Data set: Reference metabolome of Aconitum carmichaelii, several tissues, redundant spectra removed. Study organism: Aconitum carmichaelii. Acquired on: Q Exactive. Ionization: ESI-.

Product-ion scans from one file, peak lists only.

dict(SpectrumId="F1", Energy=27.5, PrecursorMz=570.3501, mass_to_charge=np.array([61.9883]), intensity=np.array([1000]))

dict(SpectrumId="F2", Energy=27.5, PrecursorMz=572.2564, mass_to_charge=np.array([61.9884]), intensity=np.array([1000]))

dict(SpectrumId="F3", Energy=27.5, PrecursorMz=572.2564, mass_to_charge=np.array([61.9883]), intensity=np.array([1000]))

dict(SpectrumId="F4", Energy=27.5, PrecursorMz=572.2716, mass_to_charge=np.array([61.9883]), intensity=np.array([1000]))

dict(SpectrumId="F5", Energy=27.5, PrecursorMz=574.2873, mass_to_charge=np.array([61.9884]), intensity=np.array([1000]))

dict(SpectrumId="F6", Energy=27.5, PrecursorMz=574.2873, mass_to_charge=np.array([61.9884]), intensity=np.array([1000]))

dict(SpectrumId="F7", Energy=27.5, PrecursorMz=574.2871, mass_to_charge=np.array([59.0138, 180.0304, 214.9657, 446.2188, 494.1309]), intensity=np.array([1000, 37, 66, 82, 37]))

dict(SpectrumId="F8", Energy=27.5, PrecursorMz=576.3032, mass_to_charge=np.array([61.9884, 79.9576, 80.9653, 94.9809, 225.0074]), intensity=np.array([1000, 31, 203, 39, 41]))

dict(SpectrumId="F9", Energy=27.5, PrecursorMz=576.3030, mass_to_charge=np.array([61.9883, 80.9652]), intensity=np.array([1000, 55]))

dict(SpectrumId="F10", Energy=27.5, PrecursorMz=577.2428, mass_to_charge=np.array([54.9793, 59.0139, 61.9884, 101.0408, 112.8790, 165.0509, 191.0561, 305.1762, 542.8584, 577.2354]), intensity=np.array([394, 664, 647, 413, 417, 432, 1000, 928, 471, 672]))

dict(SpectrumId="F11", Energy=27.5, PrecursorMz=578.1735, mass_to_charge=np.array([59.0138, 61.9883]), intensity=np.array([52, 1000]))

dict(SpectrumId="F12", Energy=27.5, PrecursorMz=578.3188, mass_to_charge=np.array([61.9883, 80.9652, 94.9810, 225.0080]), intensity=np.array([1000, 178, 36, 31]))

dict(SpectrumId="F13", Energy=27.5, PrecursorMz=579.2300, mass_to_charge=np.array([59.0138, 71.0139, 73.0295, 83.0139, 85.0296, 89.0245, 99.0089, 101.0246, 113.0245, 131.0352, 149.0456, 166.0637, 181.0872, 283.0247, 343.1400, 417.1769, 519.2448, 579.2358]), intensity=np.array([519, 425, 141, 79, 193, 289, 85, 400, 136, 73, 138, 344, 439, 93, 1000, 89, 159, 544]))

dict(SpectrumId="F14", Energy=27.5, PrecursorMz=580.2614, mass_to_charge=np.array([61.9883]), intensity=np.array([1000]))

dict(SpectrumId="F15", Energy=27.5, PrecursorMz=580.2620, mass_to_charge=np.array([61.9884]), intensity=np.array([1000]))

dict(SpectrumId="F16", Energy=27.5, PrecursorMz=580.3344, mass_to_charge=np.array([61.9884, 69.0920]), intensity=np.array([1000, 36]))

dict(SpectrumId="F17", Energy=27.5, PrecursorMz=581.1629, mass_to_charge=np.array([61.9883]), intensity=np.array([1000]))

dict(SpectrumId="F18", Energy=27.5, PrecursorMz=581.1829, mass_to_charge=np.array([78.9591, 96.9603, 99.9260, 100.9337, 115.9207, 116.9287, 152.9957, 164.9052, 171.0063, 172.9542, 178.8849, 179.8922, 180.9007, 196.8949, 205.9080, 235.9185, 236.9266, 581.1837]), intensity=np.array([1000, 249, 79, 127, 178, 272, 166, 81, 157, 74, 88, 410, 313, 418, 98, 116, 262, 592]))

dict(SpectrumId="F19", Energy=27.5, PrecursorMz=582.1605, mass_to_charge=np.array([61.9884]), intensity=np.array([1000]))

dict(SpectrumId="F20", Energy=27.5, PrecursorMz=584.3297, mass_to_charge=np.array([61.9884]), intensity=np.array([1000]))

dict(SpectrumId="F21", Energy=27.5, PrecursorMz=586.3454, mass_to_charge=np.array([59.0138, 61.9883]), intensity=np.array([41, 1000]))

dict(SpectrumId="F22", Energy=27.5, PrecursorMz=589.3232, mass_to_charge=np.array([69.0601, 75.0088]), intensity=np.array([40, 1000]))

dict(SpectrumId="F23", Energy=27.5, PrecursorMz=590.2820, mass_to_charge=np.array([61.9883]), intensity=np.array([1000]))

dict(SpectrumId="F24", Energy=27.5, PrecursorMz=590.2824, mass_to_charge=np.array([61.9884]), intensity=np.array([1000]))

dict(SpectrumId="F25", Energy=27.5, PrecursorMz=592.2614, mass_to_charge=np.array([61.9883]), intensity=np.array([1000]))

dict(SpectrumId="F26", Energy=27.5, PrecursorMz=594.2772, mass_to_charge=np.array([61.9883]), intensity=np.array([1000]))

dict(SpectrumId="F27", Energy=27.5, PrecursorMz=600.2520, mass_to_charge=np.array([61.9884]), intensity=np.array([1000]))

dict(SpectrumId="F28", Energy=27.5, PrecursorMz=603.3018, mass_to_charge=np.array([60.9932, 88.9882, 89.0245, 103.9203, 148.9098, 179.1077, 197.1185, 305.1765]), intensity=np.array([34, 136, 1000, 50, 37, 35, 100, 45]))

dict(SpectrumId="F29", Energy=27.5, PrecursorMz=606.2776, mass_to_charge=np.array([61.9883]), intensity=np.array([1000]))

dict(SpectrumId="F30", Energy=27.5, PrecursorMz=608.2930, mass_to_charge=np.array([61.9884]), intensity=np.array([1000]))
